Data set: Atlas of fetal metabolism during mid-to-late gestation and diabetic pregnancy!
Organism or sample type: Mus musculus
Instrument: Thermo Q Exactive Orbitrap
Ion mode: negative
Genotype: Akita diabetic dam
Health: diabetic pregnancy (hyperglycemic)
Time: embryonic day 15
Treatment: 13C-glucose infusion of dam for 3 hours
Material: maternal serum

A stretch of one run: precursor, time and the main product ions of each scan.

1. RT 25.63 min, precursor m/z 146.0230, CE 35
50.4562|66
84.3033|88
91.2423|81
92.0196|100
109.4679|82

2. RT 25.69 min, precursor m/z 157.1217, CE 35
113.0596|11
149.9371|2
157.1218|100

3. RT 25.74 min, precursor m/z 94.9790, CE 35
76.9684|100
94.9789|57

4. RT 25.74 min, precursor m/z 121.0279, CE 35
73.5330|5
93.0330|13
94.9915|17
116.5863|5
121.0279|100

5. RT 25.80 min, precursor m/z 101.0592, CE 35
56.9943|85
57.0329|2
60.9916|41
61.9868|2
73.0280|3
99.0411|4
101.0591|100

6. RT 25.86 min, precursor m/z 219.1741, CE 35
219.0768|1
219.0996|1
219.1157|1
219.1392|2
219.1741|100
219.2196|1
219.2581|1

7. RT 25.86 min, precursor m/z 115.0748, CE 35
61.0123|5
68.9943|15
71.0123|100
71.0486|17
90.0050|5
115.0748|52

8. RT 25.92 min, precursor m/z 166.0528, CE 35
68.9941|6
79.9557|36
80.9635|3
122.9658|1
166.0526|100

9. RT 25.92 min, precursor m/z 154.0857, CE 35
85.0029|10
86.0501|6
95.0614|8
111.0293|6
127.0233|7
127.0745|6
154.0859|100

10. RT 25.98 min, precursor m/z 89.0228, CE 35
59.0124|4
66.0133|3
73.0097|4
74.9891|3
89.0228|100

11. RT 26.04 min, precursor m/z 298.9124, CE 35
56.0680|2
68.0637|2
124.9108|3
214.9127|18
232.9240|14
250.9276|3
259.1055|4
280.8781|3
280.9019|100
298.9120|17

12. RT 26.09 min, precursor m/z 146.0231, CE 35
58.9167|89
73.0095|88
77.1105|93
78.9953|100

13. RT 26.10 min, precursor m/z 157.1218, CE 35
113.0594|11
113.0962|2
130.8301|2
139.0944|3
157.1219|100

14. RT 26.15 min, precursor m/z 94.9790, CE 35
76.9684|100
94.9790|59

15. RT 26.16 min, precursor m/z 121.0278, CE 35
58.9718|5
93.0330|17
94.9913|12
104.0619|6
105.8830|6
107.0257|7
121.0278|100

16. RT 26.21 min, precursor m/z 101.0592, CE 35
56.9943|78
60.9916|47
73.0279|2
99.0412|4
101.0591|100

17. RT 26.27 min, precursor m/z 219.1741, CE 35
219.0918|1
219.1143|1
219.1394|1
219.1742|100
219.2182|1
219.2469|1
219.2715|1

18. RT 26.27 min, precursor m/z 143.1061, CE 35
54.3667|5
81.7632|6
99.0435|12
100.0209|6
110.3510|5
143.1060|100

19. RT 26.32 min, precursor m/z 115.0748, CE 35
68.9943|14
71.0123|100
71.0486|14
115.0749|61

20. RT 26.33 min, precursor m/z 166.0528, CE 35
68.9942|6
79.9557|36
80.9636|3
122.9661|1
166.0527|100

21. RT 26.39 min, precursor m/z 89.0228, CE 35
56.9913|2
58.0832|3
59.0123|5
71.0125|4
73.0098|5
89.0228|100

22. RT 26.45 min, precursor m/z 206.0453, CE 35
79.9560|7
166.0528|100

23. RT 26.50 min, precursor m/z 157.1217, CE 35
66.9008|3
113.0596|12
157.1219|100

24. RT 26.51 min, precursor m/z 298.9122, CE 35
56.9573|3
214.9129|16
232.9236|13
259.1043|6
280.8724|7
280.9019|100
298.9127|17

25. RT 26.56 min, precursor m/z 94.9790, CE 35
76.9684|100
94.9789|63

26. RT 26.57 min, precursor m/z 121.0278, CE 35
79.9539|6
84.8821|7
93.0329|23
94.9912|14
121.0278|100

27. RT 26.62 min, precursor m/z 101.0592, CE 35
56.9943|95
60.9916|51
61.9867|4
73.0280|3
99.0409|4
101.0591|100

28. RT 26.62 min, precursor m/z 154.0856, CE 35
55.9115|6
84.8909|7
85.0029|10
127.0748|7
154.0858|100

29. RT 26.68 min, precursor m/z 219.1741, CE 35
219.0990|1
219.1288|1
219.1740|100
219.2086|2
219.2580|1

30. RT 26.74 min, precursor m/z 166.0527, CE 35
68.9942|5
79.9557|34
80.9635|3
122.9659|2
140.9764|1
166.0526|100
